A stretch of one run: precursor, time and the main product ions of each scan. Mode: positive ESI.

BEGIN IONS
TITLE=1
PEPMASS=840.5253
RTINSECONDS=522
86.0930 101
155.0118 98
165.1568 98
184.0715 999
184.1061 85
185.0757 105
187.0824 93
204.0890 165
236.9556 85
264.2607 85
352.2825 102
366.1395 92
559.4792 90
577.5214 220
578.5216 174
579.5280 177
582.5498 96
599.5101 96
644.6467 101
654.5481 88
656.5737 107
662.6646 107
703.6495 87
721.4626 124
722.4828 111
751.5208 98
756.5585 87
757.5436 85
762.4978 85
780.5519 142
780.5887 136
782.5653 127
783.5654 139
836.6403 90
837.5935 101
838.6289 95
END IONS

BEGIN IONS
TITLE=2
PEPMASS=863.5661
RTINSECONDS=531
134.1279 175
138.1357 164
146.9808 172
184.0720 999
204.0891 128
245.2181 161
247.0488 139
271.2545 169
277.1036 139
283.0218 202
283.9942 128
284.0260 229
292.2151 197
325.2636 145
337.2789 136
366.1354 172
408.1191 136
491.8553 145
527.1954 131
574.4981 136
600.5027 175
601.5300 158
602.5348 229
603.5353 598
604.5323 188
605.5428 328
606.5538 213
646.6889 147
660.6245 145
676.6340 218
717.4478 153
760.5944 128
761.5979 197
804.5891 145
809.5790 134
817.5989 134
END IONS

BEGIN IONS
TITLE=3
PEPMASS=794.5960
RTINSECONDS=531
81.0685 106
85.0981 58
121.1031 63
129.0679 65
146.9930 82
157.0656 69
184.0723 999
185.0771 144
185.1165 62
186.0752 63
187.0889 64
201.1558 69
202.0110 75
352.2754 68
362.3494 60
363.2960 63
391.7062 59
435.8222 64
441.3049 56
505.3092 55
522.1462 62
537.5571 62
578.5366 63
588.5632 57
605.5509 131
606.5582 247
607.5586 85
651.5284 84
652.5317 87
653.5504 77
654.5549 92
655.5639 74
734.6176 69
735.5314 93
756.5435 55
794.5927 56
END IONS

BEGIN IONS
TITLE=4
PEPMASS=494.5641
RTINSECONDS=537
144.1074 102
149.0992 123
159.0821 103
159.1598 145
184.0734 72
184.8942 88
226.1388 76
240.2622 127
253.0427 109
262.1577 97
284.1393 94
285.1790 74
298.1503 100
307.1067 88
322.1121 92
324.3136 52
336.1948 127
372.9059 70
379.3519 123
407.4278 66
433.3304 113
437.2289 76
441.1950 70
461.3325 60
471.3129 48
478.5231 70
489.3450 92
494.5684 999
END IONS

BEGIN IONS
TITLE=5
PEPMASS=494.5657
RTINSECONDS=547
140.0815 60
151.1379 57
174.0984 76
184.0708 52
212.0349 71
226.2405 59
270.3087 48
349.2069 74
354.1800 47
375.2976 77
391.7957 38
393.7656 55
395.3411 48
397.2089 66
451.3155 41
455.3575 57
463.4229 63
483.1728 69
490.6781 48
491.3829 46
492.5469 38
494.5644 999
END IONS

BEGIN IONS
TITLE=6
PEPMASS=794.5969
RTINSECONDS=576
95.0794 173
104.1057 112
133.0662 117
133.0891 107
137.1290 91
146.9840 141
166.9858 123
179.1497 110
181.1000 117
184.0737 999
185.0756 201
185.1296 100
186.0779 112
195.0010 108
205.0906 96
229.1473 105
310.3028 94
340.2971 108
385.2671 99
445.9431 108
482.3257 92
605.5458 155
606.5524 376
607.5646 92
613.4987 91
616.5794 89
651.5385 360
651.6771 89
652.5337 151
653.5407 110
656.5764 142
669.1633 100
734.5360 96
735.5317 176
736.5291 246
794.5955 181
END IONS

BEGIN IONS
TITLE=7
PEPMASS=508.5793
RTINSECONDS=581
135.0778 112
137.0977 98
184.0626 126
242.2476 126
256.2561 102
256.2988 116
257.2786 88
258.2840 100
270.3184 102
273.1660 67
282.3172 124
284.2867 84
287.7900 75
290.7958 135
300.1031 67
301.1440 92
323.9414 112
338.1294 73
353.9442 120
381.3329 126
388.2818 141
426.2298 118
449.3705 71
452.2448 120
464.5189 63
485.3161 55
492.5511 90
500.9736 59
506.4102 102
506.5015 63
506.9625 73
508.5767 999
END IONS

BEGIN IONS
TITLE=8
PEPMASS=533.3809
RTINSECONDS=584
111.1121 73
123.0529 73
155.1008 89
164.1516 95
225.1417 103
231.1649 78
256.2468 46
268.3253 74
281.2918 66
282.2762 80
284.3072 64
302.3046 66
310.3134 88
313.1703 77
341.2990 50
361.2026 68
362.1974 59
365.2834 75
366.3214 89
370.1857 81
387.2136 85
405.1803 57
417.2516 64
417.2857 64
420.1494 64
434.2624 74
442.8923 59
448.3349 64
471.2055 47
495.2997 999
496.2977 159
496.4372 82
530.4406 73
531.3922 137
531.5451 60
533.3790 208
END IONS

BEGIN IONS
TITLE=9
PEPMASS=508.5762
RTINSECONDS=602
88.0740 169
98.9817 102
127.0629 120
138.0208 90
138.0395 137
144.0834 110
168.0455 96
184.2135 88
255.2791 94
256.1254 157
256.2578 222
256.2941 108
257.2688 149
270.3257 200
283.1714 110
283.2350 88
284.2872 98
285.1049 104
293.1767 102
309.0953 114
316.8001 96
316.8603 102
336.7962 92
365.1004 92
376.2026 122
381.3209 118
407.8248 94
426.2007 88
429.8362 102
469.2131 128
475.5599 128
492.5859 137
505.3519 92
506.5682 235
506.6174 106
508.5776 999
END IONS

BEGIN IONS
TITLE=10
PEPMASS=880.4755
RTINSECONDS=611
104.1037 126
146.9753 122
178.0976 194
184.0707 187
193.0151 124
229.1081 119
244.9097 122
281.0584 126
283.0147 119
284.0591 130
285.2463 169
285.9989 194
305.1557 142
305.9789 999
306.9850 347
314.2758 130
322.0124 117
355.0710 119
366.8161 146
409.3121 128
483.2560 142
546.2603 137
553.9673 137
562.2561 144
579.5973 133
612.6993 126
620.2621 119
643.5273 180
749.5111 130
781.5466 140
808.5994 166
809.5563 119
810.5732 126
810.6111 191
878.5886 135
880.4759 412
END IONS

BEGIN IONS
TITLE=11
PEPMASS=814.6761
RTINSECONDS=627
120.9672 75
146.9802 147
184.0710 999
185.0819 55
207.9953 84
208.9984 49
233.0189 49
252.2663 52
264.2679 295
283.2874 51
416.1545 51
475.0030 54
489.2364 72
533.4954 64
548.3127 63
604.5996 60
605.5484 62
605.6060 83
616.5989 59
617.6197 145
618.6149 51
627.5388 55
634.6099 106
643.5333 58
644.5347 75
647.9340 54
677.5457 51
697.4788 49
753.5917 50
756.5549 83
760.5795 78
796.6736 60
798.6548 50
811.0538 55
812.5563 106
812.6197 102
END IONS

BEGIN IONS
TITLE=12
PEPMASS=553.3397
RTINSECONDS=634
111.1141 116
133.0821 93
168.0302 107
190.0191 96
204.1378 118
227.0695 149
229.1922 105
254.2821 145
256.0685 122
268.2958 149
296.3271 107
316.2381 118
319.1684 125
364.1784 138
364.2125 98
365.1723 93
379.3558 120
386.1539 131
415.2858 116
416.3195 102
441.2219 216
442.7455 96
481.3566 96
495.6753 118
497.2771 999
498.2798 269
499.2849 194
505.3793 105
508.5397 214
509.5464 216
510.5636 118
511.2463 154
518.5579 100
550.6221 447
551.6310 142
551.7281 142
END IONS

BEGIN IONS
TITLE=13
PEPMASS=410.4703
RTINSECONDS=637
122.0578 88
153.0990 146
160.0812 136
184.0757 82
185.0128 136
214.2457 82
229.0593 115
242.2842 113
243.2847 94
254.2832 105
258.9612 77
268.1845 65
274.9787 90
317.1324 111
329.0700 140
338.1506 100
365.1607 102
383.7621 117
410.4688 999
END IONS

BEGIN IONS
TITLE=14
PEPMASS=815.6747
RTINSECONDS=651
63.0376 128
118.8747 157
169.0831 134
183.8414 119
184.0702 670
185.0753 235
187.0792 137
207.9967 271
248.0177 132
249.1586 119
250.2486 121
250.2769 116
252.2583 143
264.2676 999
265.1821 199
265.2686 244
268.2566 128
282.2790 273
352.3638 130
380.3590 132
468.2450 121
573.4775 116
588.5458 116
604.5983 116
616.6115 320
617.5984 164
627.5157 141
634.6007 298
635.6165 318
675.5954 150
688.6631 119
749.4768 150
752.5111 123
782.5742 159
796.6565 237
797.6608 157
END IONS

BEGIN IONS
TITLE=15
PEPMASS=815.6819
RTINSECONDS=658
97.1041 137
126.9266 155
138.1076 228
184.0730 704
185.0721 235
207.9917 246
209.0095 145
216.9173 160
218.9245 155
225.7627 145
241.1015 142
247.2394 163
252.2652 135
264.2697 999
265.2704 205
282.2731 256
282.3132 142
341.1304 148
380.3638 150
499.3207 171
548.5724 166
604.5988 261
605.6133 153
614.6071 140
616.5997 230
618.6450 217
634.6140 230
635.6094 241
698.4859 148
756.5466 150
758.6108 179
767.4129 148
796.6870 150
811.6046 148
812.5122 212
812.6594 194
END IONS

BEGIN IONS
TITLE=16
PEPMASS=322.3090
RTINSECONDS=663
97.0482 140
110.0573 250
124.0670 116
136.0870 128
138.0560 116
138.1237 120
139.0973 81
140.0650 81
140.1026 108
168.0714 87
174.1010 102
184.8904 47
189.1241 89
192.0716 81
192.9984 136
200.1189 89
214.1066 89
222.1863 83
237.0989 140
238.1098 120
241.0979 102
241.1337 114
262.1365 87
278.1629 59
279.1418 104
287.0350 49
320.1658 104
322.3099 999
END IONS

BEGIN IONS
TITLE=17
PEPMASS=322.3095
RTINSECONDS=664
56.0130 92
97.0493 80
110.0553 117
112.0739 59
135.1080 128
151.1112 111
170.0230 82
170.0697 78
177.0619 88
196.0902 103
204.1807 80
208.1653 126
212.1074 105
215.8878 134
216.1215 115
224.1466 138
248.2342 94
264.1251 77
265.2376 67
277.1199 98
297.0876 96
320.1553 157
320.3205 59
322.3101 999
END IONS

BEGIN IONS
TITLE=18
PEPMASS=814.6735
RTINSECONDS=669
115.0844 125
146.9794 239
150.1037 131
178.0739 120
184.0719 999
185.0711 310
195.1366 123
198.9652 125
207.9976 162
247.2425 110
255.2837 108
261.2513 112
264.2672 910
265.2736 278
286.2077 131
341.3029 120
514.3889 116
515.3994 120
528.2639 110
533.3292 114
581.0489 104
591.8901 110
604.6387 245
616.5993 245
617.6030 197
618.7290 135
628.5342 108
635.6096 123
645.5316 112
673.5729 114
746.5187 114
755.4822 162
758.5709 106
796.6620 172
810.5950 195
812.5189 143
END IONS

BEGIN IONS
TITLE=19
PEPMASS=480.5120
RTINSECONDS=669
72.0211 67
104.0043 59
114.0884 43
116.1038 42
133.0982 69
135.1241 77
136.9790 65
138.1285 61
176.0871 48
177.0645 44
191.0290 60
226.2256 57
228.2346 99
242.2787 40
245.0652 45
251.9877 60
254.2863 57
255.2964 63
256.2602 90
257.2660 62
282.3262 67
284.2877 55
285.3470 57
286.3116 43
291.8138 86
310.1837 49
322.7762 70
326.3396 53
338.3745 70
344.2210 45
348.8912 97
392.2720 46
438.2273 44
444.2193 48
464.5249 76
480.5176 999
END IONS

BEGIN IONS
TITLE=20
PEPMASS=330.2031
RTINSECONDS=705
83.0585 447
84.0397 123
91.0516 999
107.0781 104
123.9147 115
124.0851 881
125.0681 145
125.0858 103
126.0616 117
147.1015 103
148.0855 509
149.0916 186
163.0866 101
165.1117 613
166.1000 242
167.0941 151
184.1010 109
187.1180 110
189.1151 100
190.0971 247
207.1227 189
208.1241 165
209.1054 100
212.1252 103
230.1415 136
231.1232 203
234.0943 106
240.2685 404
241.2710 141
243.1186 106
250.1175 104
268.8342 100
269.1179 101
278.1241 110
288.1823 101
328.1847 101
END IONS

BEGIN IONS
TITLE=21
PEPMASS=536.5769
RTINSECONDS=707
95.0873 61
139.1117 85
156.9908 51
220.0084 50
226.9442 52
227.0969 70
234.0211 69
252.7682 67
256.2617 102
264.8657 60
265.2509 70
269.3035 72
270.3125 49
275.1646 75
281.3022 70
282.2834 168
282.3233 66
284.2934 164
285.2986 52
299.3062 85
300.3002 66
301.0654 51
310.3103 72
312.9668 55
328.3399 52
335.1613 60
336.1774 56
366.4170 56
379.1321 76
444.6559 67
470.2875 61
494.4556 62
533.5775 52
533.8375 50
534.6433 61
536.5775 999
END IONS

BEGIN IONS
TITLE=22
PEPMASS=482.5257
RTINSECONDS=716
108.8623 117
134.9990 96
147.0078 96
148.0038 94
176.0576 119
184.8831 126
221.9548 119
222.1148 103
226.2490 126
227.1049 147
228.2207 181
228.2667 137
229.2309 96
230.2523 181
233.1117 103
237.0251 121
239.1415 105
240.2628 126
254.2792 126
255.2832 128
256.2588 167
256.2811 137
257.1506 117
286.3042 99
290.0635 96
310.3124 117
326.3280 131
333.2918 119
337.0659 96
354.3924 133
361.1907 108
402.2072 103
464.5071 314
479.9131 117
480.5130 552
482.5266 999
END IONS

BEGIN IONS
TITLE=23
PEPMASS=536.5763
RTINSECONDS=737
104.0062 131
106.9461 140
147.1130 111
163.0004 122
166.1517 131
184.8861 142
200.0008 107
210.1458 142
243.9243 135
254.2330 122
254.2850 118
257.9965 109
259.1216 107
260.9360 113
264.2629 111
268.9702 124
270.3216 118
281.2936 140
282.2794 366
282.3212 226
283.2825 273
284.2938 164
284.3269 151
286.3114 115
299.3037 191
319.0440 120
326.3429 129
333.8515 135
335.0475 129
342.9743 124
343.2367 113
494.5648 113
495.3033 124
534.5567 107
534.5913 135
536.5753 999
END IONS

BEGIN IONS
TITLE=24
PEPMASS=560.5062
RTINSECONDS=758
155.9539 158
158.9622 144
160.9686 187
162.0397 107
163.0027 127
190.0224 176
195.9653 118
216.9146 127
222.9521 89
230.0302 147
233.1128 124
237.1455 135
239.0012 207
255.2300 112
257.2602 115
282.2734 121
300.8448 98
315.1052 127
329.9738 118
350.8888 78
353.0929 130
365.1853 109
411.3667 141
415.2545 86
424.1241 83
467.2319 167
478.8055 132
514.3940 118
516.3141 132
525.7818 112
539.5269 112
544.4788 153
557.4925 95
558.5068 127
558.5701 107
560.5120 999
END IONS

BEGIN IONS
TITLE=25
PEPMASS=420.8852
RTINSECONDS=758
82.9425 835
105.0044 607
146.0833 784
149.0196 759
158.9599 645
159.9613 860
162.9088 544
164.9501 670
170.1503 822
171.1397 734
176.0690 645
195.1257 873
210.0283 683
210.0687 632
214.9924 531
216.9254 607
217.0932 734
221.9233 734
223.7929 493
226.9500 734
237.1119 544
244.9133 923
247.9810 797
254.0500 759
254.1419 999
273.1372 544
286.9961 506
306.9787 582
309.0895 658
348.9254 519
352.1823 594
362.2131 569
373.2909 557
378.1845 721
379.0355 506
404.2292 632
END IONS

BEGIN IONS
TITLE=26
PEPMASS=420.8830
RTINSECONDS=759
80.9484 304
90.9755 414
104.0084 406
141.0833 367
148.9247 320
158.9621 999
176.1162 492
190.0275 421
195.1198 367
213.1102 328
216.9238 523
217.0986 437
223.1113 398
226.9498 359
233.0243 500
233.1063 640
251.7796 507
251.9121 382
271.9815 312
273.1302 343
280.1194 429
321.1463 359
322.1445 515
323.0872 429
350.1364 320
350.1773 336
353.2754 382
361.0028 367
367.9287 453
378.2050 359
393.2334 578
401.2007 437
418.1917 679
418.2492 297
419.2302 390
419.2819 312
END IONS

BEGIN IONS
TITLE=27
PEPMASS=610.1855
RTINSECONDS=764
75.8967 58
113.0592 63
147.0616 159
149.0430 206
150.0420 110
167.0545 141
176.0612 74
208.8949 68
221.0824 300
222.0799 100
225.0435 88
239.0953 525
240.0956 69
241.0936 69
266.9977 209
281.0519 116
282.0460 120
285.0095 426
286.0131 112
287.0017 66
299.0583 331
300.0646 82
301.0569 100
303.0198 155
311.8253 61
344.9785 82
355.0695 999
356.0679 392
357.0633 243
400.9848 310
415.0386 97
416.0342 88
416.0592 56
418.9998 130
419.9948 95
489.0473 59
END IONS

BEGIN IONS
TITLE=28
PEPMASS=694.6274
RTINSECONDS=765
130.0908 118
133.0826 156
161.1100 138
164.0095 118
181.0470 118
184.0687 128
184.9814 113
193.9946 208
226.0918 118
226.9549 153
234.0365 115
269.1277 138
274.0153 166
309.2994 123
311.2849 186
313.1888 146
314.9502 143
336.3418 166
338.0319 141
346.9789 135
392.8758 123
478.8537 135
489.0473 158
553.5104 115
560.5026 999
560.5628 158
561.5067 269
598.4868 163
618.5374 138
633.4990 115
651.5773 135
652.5571 128
691.6478 120
692.6303 221
692.7775 146
694.6263 231
END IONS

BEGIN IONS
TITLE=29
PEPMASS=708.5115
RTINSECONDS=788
124.9391 67
162.0523 69
164.0093 68
167.9817 77
226.9536 67
281.1089 69
307.3096 77
322.9626 90
345.0336 75
354.8282 65
365.8275 79
390.9039 66
439.2076 69
440.2053 136
464.9272 81
471.0596 81
495.2654 437
495.3130 110
496.1457 65
496.2718 193
533.3251 77
551.3259 744
551.4447 78
552.3317 382
553.3317 110
554.3381 71
607.3903 999
608.3949 372
608.5116 65
609.3797 83
609.3918 75
663.4536 611
664.4601 343
665.4596 100
705.5073 100
706.4341 74
END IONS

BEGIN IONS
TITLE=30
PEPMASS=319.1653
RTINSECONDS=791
69.9725 95
93.0645 116
106.0620 83
107.0655 102
145.0732 68
150.0670 71
160.0867 75
175.0966 76
184.8870 208
193.1090 78
212.1005 200
213.1120 250
214.1153 85
215.0910 73
216.1156 64
225.1118 99
225.1476 137
236.1019 121
237.1137 264
237.2093 87
238.1080 217
249.1209 78
262.1138 108
264.1185 90
275.2037 95
276.1048 68
278.1407 331
279.1553 94
280.1793 99
287.1165 92
291.1520 92
293.1499 87
294.8303 109
303.1276 108
303.2938 83
319.1647 999
END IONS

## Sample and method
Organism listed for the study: Homo sapiens
MS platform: maXis
Preparation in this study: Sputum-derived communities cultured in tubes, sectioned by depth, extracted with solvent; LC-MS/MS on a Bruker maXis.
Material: sputum culture section
Treatment: tobramycin
Data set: 3D WinCF Tubes
